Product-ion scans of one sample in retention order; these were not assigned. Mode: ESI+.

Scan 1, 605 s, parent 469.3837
MINOR (below 5%): 235.1251 308.8804. INTERMEDIATE (5-30%): 90.9769 132.0937 173.1328 179.1107 246.8262 270.2402 283.2627 300.9486 301.2142 314.2173 355.0736 369.6726 379.3169 429.3185 467.8092. DOMINANT (above 30% of base peak): 469.3861.

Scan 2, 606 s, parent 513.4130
MINOR (below 5%): 132.1053 145.0978 226.0755 231.8993 239.0741 262.8796 279.0963 296.8865 321.2087 347.2585 361.1307 450.1194 466.3748 469.3235 470.3285 471.2975 483.2201. DOMINANT (above 30% of base peak): 513.4128.

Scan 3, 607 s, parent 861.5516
INTERMEDIATE (5-30%): 416.1800 472.2394 528.3027 529.3046 563.2262 582.2443 583.2456 583.3613 619.2865 637.3013 638.3086 675.3524 731.4158 732.4194. DOMINANT (above 30% of base peak): 415.1747 471.2379 527.3027 581.2405.

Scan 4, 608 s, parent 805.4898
INTERMEDIATE (5-30%): 186.1275 267.1220 292.2462 324.1761 415.0399 416.1808 472.2403 564.2277 565.2363 582.2383 620.2969 638.3087 675.3466 731.4066. DOMINANT (above 30% of base peak): 415.1752 471.2388 527.3015 619.2928.

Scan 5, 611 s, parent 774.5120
INTERMEDIATE (5-30%): 225.1287 235.0946 277.1035 290.1969 295.1217 306.1663 307.1638 334.1613 384.2382 662.3773 680.4766 714.4868 715.4879 770.9532 771.4835 772.0244. DOMINANT (above 30% of base peak): 772.4917 774.5128.

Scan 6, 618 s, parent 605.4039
INTERMEDIATE (5-30%): 151.0751 225.0756 276.1515 312.9467 433.2586 434.2432 437.2434 456.1366 474.2814 491.3069 493.2782 494.3051 495.3163 545.3811 568.2456. DOMINANT (above 30% of base peak): 602.4372 603.4318 605.4003.

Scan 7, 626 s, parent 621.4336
INTERMEDIATE (5-30%): 83.0860 115.0727 118.0831 122.0627 123.1192 233.1690 262.1093 282.8143 292.1982 293.2015 310.3072 336.1822 439.8863 506.5229 559.3826 619.3663 619.4330. DOMINANT (above 30% of base peak): 621.4356.

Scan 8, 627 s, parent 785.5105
INTERMEDIATE (5-30%): 87.0429 101.0944 185.1140 203.1279 204.1277 216.1461 258.1636 261.1649 287.1801 383.2522 411.0390 526.7325 551.8865 554.8842 761.3279 783.5215. DOMINANT (above 30% of base peak): 200.1203 785.5111.

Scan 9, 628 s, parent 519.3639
INTERMEDIATE (5-30%): 123.1169 132.1255 184.8870 210.0494 259.1501 286.1840 295.1516 333.2035 407.2372 408.2416 409.2477 410.8096 465.5497 516.3519 517.2902 517.3323 517.3799. DOMINANT (above 30% of base peak): 519.3635.

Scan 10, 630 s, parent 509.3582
INTERMEDIATE (5-30%): 52.9036 135.0020 188.9095 222.1144 235.2014 256.9121 283.2929 300.0906 308.9084 397.2287 398.2320 400.2777 469.3807 506.4975 507.3104 507.3650 507.4500. DOMINANT (above 30% of base peak): 509.3579.

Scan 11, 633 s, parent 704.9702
INTERMEDIATE (5-30%): 132.9911 206.1377 228.8129 248.1683 267.8636 293.2125 314.2144 351.2190 481.2908 644.6317 646.4693 663.4575. DOMINANT (above 30% of base peak): 117.0912 157.1209 260.1599 701.5039 702.5092 704.9697.

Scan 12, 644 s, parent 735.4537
INTERMEDIATE (5-30%): 158.9599 234.1993 239.8890 302.2017 322.3030 333.1712 387.2289 415.2096 446.2846 460.3106 592.5365 593.5462 616.9766 732.4388 732.5566 733.4841 733.5382. DOMINANT (above 30% of base peak): 735.4576.

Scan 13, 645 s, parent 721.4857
INTERMEDIATE (5-30%): 87.0387 133.0894 164.0377 211.0333 216.9130 221.1023 240.0523 268.0845 285.0999 352.7998 536.1926 577.3181 718.4325 718.5593 719.3979. DOMINANT (above 30% of base peak): 267.0841 719.4660 721.4869.

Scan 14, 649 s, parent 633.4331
INTERMEDIATE (5-30%): 96.0808 107.9667 175.1318 229.0141 232.0505 302.0085 371.1750 394.1842 395.9662 409.1854 446.8395 467.1905 522.3130 523.3245 542.6151 597.4567. DOMINANT (above 30% of base peak): 521.3082 633.4338.

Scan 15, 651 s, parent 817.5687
INTERMEDIATE (5-30%): 93.8570 145.0859 189.0738 223.0966 226.9493 257.1612 283.1194 293.1705 431.2662 731.9510 786.5544 815.5802 816.0135 816.0676. DOMINANT (above 30% of base peak): 814.5420 815.0378 815.5437 817.5651.

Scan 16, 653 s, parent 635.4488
MINOR (below 5%): 100.9680 150.0968 191.1045 203.1268 226.9550 299.1685 390.2708 394.9740 521.3796 632.4116 633.3458. INTERMEDIATE (5-30%): 521.3083 522.3249 523.3230 524.3250 526.2914. DOMINANT (above 30% of base peak): 633.4317 635.4489.

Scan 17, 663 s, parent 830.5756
INTERMEDIATE (5-30%): 173.0598 233.1786 234.1023 315.0075 318.9965 334.1648 349.8380 371.2571 409.2377 469.9750 478.3229 590.3018 768.5376 770.5588 785.5226 787.6636 828.5618. DOMINANT (above 30% of base peak): 830.5751.

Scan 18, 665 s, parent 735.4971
INTERMEDIATE (5-30%): 163.0005 175.1291 186.1192 193.0912 203.1295 257.1003 308.1495 503.3206 592.5359 673.4701 675.4954 731.5240 732.4373 732.5187 733.4380. DOMINANT (above 30% of base peak): 239.0919 733.4913 735.4988.

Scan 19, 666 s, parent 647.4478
INTERMEDIATE (5-30%): 165.0501 193.0507 212.0599 213.0740 214.0708 217.1064 227.1027 229.0668 230.9133 243.9355 251.1804 286.1460 287.1423 456.2469 535.3262 536.3253 645.4916. DOMINANT (above 30% of base peak): 647.4477.

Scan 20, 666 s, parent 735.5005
INTERMEDIATE (5-30%): 135.1222 165.0910 175.0345 175.0845 183.0620 226.9572 237.0779 308.9504 362.1776 591.5426 732.5446 733.3489 733.4391 733.4893 733.9958. DOMINANT (above 30% of base peak): 239.0925 732.4374 735.5033.

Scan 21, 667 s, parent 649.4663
INTERMEDIATE (5-30%): 188.1129 193.0494 194.0566 195.0645 211.0563 213.0749 214.0755 229.0720 342.2022 363.1802 365.1922 475.2967 477.3177 535.3271 537.3425 587.4288. DOMINANT (above 30% of base peak): 647.4467 649.4661.

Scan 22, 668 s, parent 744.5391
INTERMEDIATE (5-30%): 194.9993 213.0746 215.1457 234.1451 298.9730 312.0300 381.2250 416.0334 444.3160 486.8588 520.2805 576.8751 682.5137 699.4152 700.4093 742.3679. DOMINANT (above 30% of base peak): 742.5243 744.5391.

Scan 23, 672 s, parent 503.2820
INTERMEDIATE (5-30%): 90.9732 90.9922 128.9506 134.9975 162.0471 176.0611 186.8877 240.1141 252.8711 262.1548 269.8746 378.0522 444.3051 457.2761 458.2917 501.2938 501.4566. DOMINANT (above 30% of base peak): 503.2855.

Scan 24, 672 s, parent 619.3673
INTERMEDIATE (5-30%): 158.9683 162.0478 200.9709 216.9102 216.9307 235.2839 248.1712 324.7813 344.7587 433.1047 487.3715 544.3439 595.4469 600.2833 616.4934 617.4001. DOMINANT (above 30% of base peak): 176.0619 619.3693.

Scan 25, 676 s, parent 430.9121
INTERMEDIATE (5-30%): 90.9751 165.0829 177.0492 184.8887 220.9777 234.0803 243.0860 247.1257 259.1309 302.9586 357.1551 365.1869 369.2249 379.9321 389.2808. DOMINANT (above 30% of base peak): 158.9636 226.9487 429.2834.

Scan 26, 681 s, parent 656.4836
INTERMEDIATE (5-30%): 161.0194 176.0658 184.8901 216.9219 226.9490 243.9427 256.9090 346.2921 354.0482 477.3644 546.3693 547.3743 611.1986 654.4953. DOMINANT (above 30% of base peak): 432.2370 544.3575 545.3586 656.4895.

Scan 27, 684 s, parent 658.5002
MINOR (below 5%): 135.0018 176.0692 189.0540 231.2089 416.2290 434.2468 453.2403 601.4437 655.5115. INTERMEDIATE (5-30%): 225.0717 489.3163 544.3584 545.3619 546.3727 547.3807 589.4697. DOMINANT (above 30% of base peak): 656.4856 658.5004.

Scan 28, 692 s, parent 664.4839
INTERMEDIATE (5-30%): 87.0443 175.9509 186.1221 200.9511 331.1534 343.1769 345.2165 392.9932 504.3115 510.6213 538.2479. DOMINANT (above 30% of base peak): 226.9500 326.8733 510.5611 511.5652 661.4618 662.4667 664.4871.

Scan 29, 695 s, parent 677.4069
INTERMEDIATE (5-30%): 135.0024 156.0161 203.9689 270.9721 284.2940 323.2886 324.8848 329.2926 341.1650 386.9823 434.3171 457.8868 616.6307 631.3991 637.3774 675.4612 675.5444. DOMINANT (above 30% of base peak): 677.4077.

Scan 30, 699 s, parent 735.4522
INTERMEDIATE (5-30%): 224.1757 243.9462 286.1826 289.1912 394.7573 466.7660 567.3369 576.4312 591.5214 608.3769 642.3122 658.3774 733.4039 733.4882 733.5573 733.7432. DOMINANT (above 30% of base peak): 288.1968 735.4561.

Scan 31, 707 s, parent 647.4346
INTERMEDIATE (5-30%): 162.1542 240.2376 260.1569 313.1546 397.0078 454.4319 510.8331 559.5132 581.6116 590.5969 601.0684 608.5430 610.4260 612.4091 645.4974. DOMINANT (above 30% of base peak): 608.4247 609.4256 647.4319.

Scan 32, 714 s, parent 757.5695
INTERMEDIATE (5-30%): 158.9599 177.1102 190.8955 195.0071 216.9187 226.9393 229.1552 245.1331 282.1295 289.2358 314.2155 390.2821 420.8880 476.2352 520.3470 534.3755 754.8267. DOMINANT (above 30% of base peak): 757.5700.

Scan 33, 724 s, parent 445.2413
INTERMEDIATE (5-30%): 82.9466 90.9731 106.9527 147.0147 173.0333 175.0338 176.0672 177.0494 184.8867 208.9533 211.1372 220.0982 341.1951 359.2097 399.2323 400.2893 443.3179. DOMINANT (above 30% of base peak): 445.2407.

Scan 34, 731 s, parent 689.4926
INTERMEDIATE (5-30%): 156.1130 176.0627 205.1091 217.9242 218.9184 226.9453 238.8986 261.2508 340.2405 350.2279 441.3011 448.8879 489.4489 553.1959 577.3615 634.8456 686.4355. DOMINANT (above 30% of base peak): 689.4916.

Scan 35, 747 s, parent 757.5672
INTERMEDIATE (5-30%): 123.9278 142.9432 203.1322 215.1567 226.9526 260.9583 266.1769 281.0518 288.9416 312.0296 323.2027 432.2370 479.0982 487.3091 501.3908 576.4675 691.5131. DOMINANT (above 30% of base peak): 757.5677.

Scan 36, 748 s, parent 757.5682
INTERMEDIATE (5-30%): 87.0453 120.9671 156.8117 158.9624 226.9780 244.1847 284.9514 330.9939 346.8580 364.2383 387.1505 467.1986 479.9517 575.4158 587.4786 755.8649. DOMINANT (above 30% of base peak): 226.9466 757.5712.

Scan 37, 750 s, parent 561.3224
INTERMEDIATE (5-30%): 90.9784 162.0487 176.0642 177.0415 182.8924 259.1120 282.2731 295.1964 427.0111 457.2779 495.4751 515.3165 516.3127 559.2816 559.4662. DOMINANT (above 30% of base peak): 559.3797 559.5104 561.3275.

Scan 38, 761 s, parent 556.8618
DOMINANT (above 30% of base peak): 133.0849 148.0023 191.0165 216.9246 221.1349 222.9745 226.9533 227.9453 270.9729 303.2223 327.2004 353.9285 357.0958 357.1483 403.2863 421.3287 546.8651 554.8749.

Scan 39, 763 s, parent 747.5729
INTERMEDIATE (5-30%): 175.0308 195.0022 221.1058 226.9520 278.9140 310.9951 338.8714 409.1850 418.8198 477.3393 633.4809 635.4568 636.4421 708.0339 744.4985 745.6628. DOMINANT (above 30% of base peak): 745.5611 747.5724.

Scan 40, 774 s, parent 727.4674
INTERMEDIATE (5-30%): 133.0805 158.9618 216.9193 220.9402 287.1813 326.8810 430.9278 505.1251 537.3958 579.0161 678.2552 683.8166 685.5272 687.4419 727.4641. DOMINANT (above 30% of base peak): 226.9500 685.4374 686.4387.

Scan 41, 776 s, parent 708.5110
INTERMEDIATE (5-30%): 210.0589 226.9503 323.1682 434.2904 439.2068 462.2906 553.3331 607.4725 609.3887 610.0945 705.5438. DOMINANT (above 30% of base peak): 495.2693 551.3293 552.3371 607.3920 608.3954 663.4541 664.4596.

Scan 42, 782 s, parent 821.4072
INTERMEDIATE (5-30%): 132.0983 157.0858 158.1227 159.1230 162.0958 200.1262 203.1325 226.9520 379.2319 389.2582 432.8936 557.8726 577.5667 683.7115 685.9432 687.4355. DOMINANT (above 30% of base peak): 685.4366 686.4393.

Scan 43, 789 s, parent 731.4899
INTERMEDIATE (5-30%): 158.9604 176.0654 225.9104 226.9531 322.3060 388.8465 506.5224 527.8829 592.5311 593.5417 685.4388 686.5530 687.5180 688.4546 728.4641. DOMINANT (above 30% of base peak): 591.5340 686.4385 687.4426.

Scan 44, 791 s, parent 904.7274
INTERMEDIATE (5-30%): 226.9525 243.1546 243.2868 314.2032 362.9233 363.7454 430.9122 498.9022 521.8539 551.3164 558.8915 566.8834 608.3926 663.4501 664.4617 665.4603 901.6000. DOMINANT (above 30% of base peak): 242.2823.

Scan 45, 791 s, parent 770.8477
INTERMEDIATE (5-30%): 109.0743 110.0719 111.0914 131.9315 198.9706 216.9803 228.9628 294.9369 344.1459 352.8931 362.9258 430.9125 431.9261 443.3624 570.6502 706.0075 767.4746. DOMINANT (above 30% of base peak): 226.9497.

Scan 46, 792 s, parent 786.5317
INTERMEDIATE (5-30%): 106.9589 125.0894 126.0883 158.9608 190.0751 195.0004 242.9189 243.9421 296.9065 362.9261 446.8600 447.9072 524.8244 699.4305 763.4533. DOMINANT (above 30% of base peak): 124.0860 226.9516 515.8854.

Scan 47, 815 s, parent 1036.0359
INTERMEDIATE (5-30%): 197.1787 233.0419 260.9781 307.0038 400.8150 769.0838 795.8475 817.4649 822.7593 846.6107 853.0143 856.7400 887.4775 943.2674 1026.9052. DOMINANT (above 30% of base peak): 115.0365 943.9939 945.0084.

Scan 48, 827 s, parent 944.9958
INTERMEDIATE (5-30%): 508.1848 690.4801 732.1056 740.3583 789.7116 899.2653. DOMINANT (above 30% of base peak): 492.4709 740.0284 775.2426 775.6177 782.7774 789.2704 808.3336 816.6860 817.9192 828.6025 838.3590 944.9976.

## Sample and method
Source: Pseudomonas aeruginosa
Acquired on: maXis
Preparation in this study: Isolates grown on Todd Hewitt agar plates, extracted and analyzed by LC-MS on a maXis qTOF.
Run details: medium: Todd Hewitt agar; material: clinical isolate from cystic fibrosis patient
Project: CF Strains Todd Hewitt Agar
MassIVE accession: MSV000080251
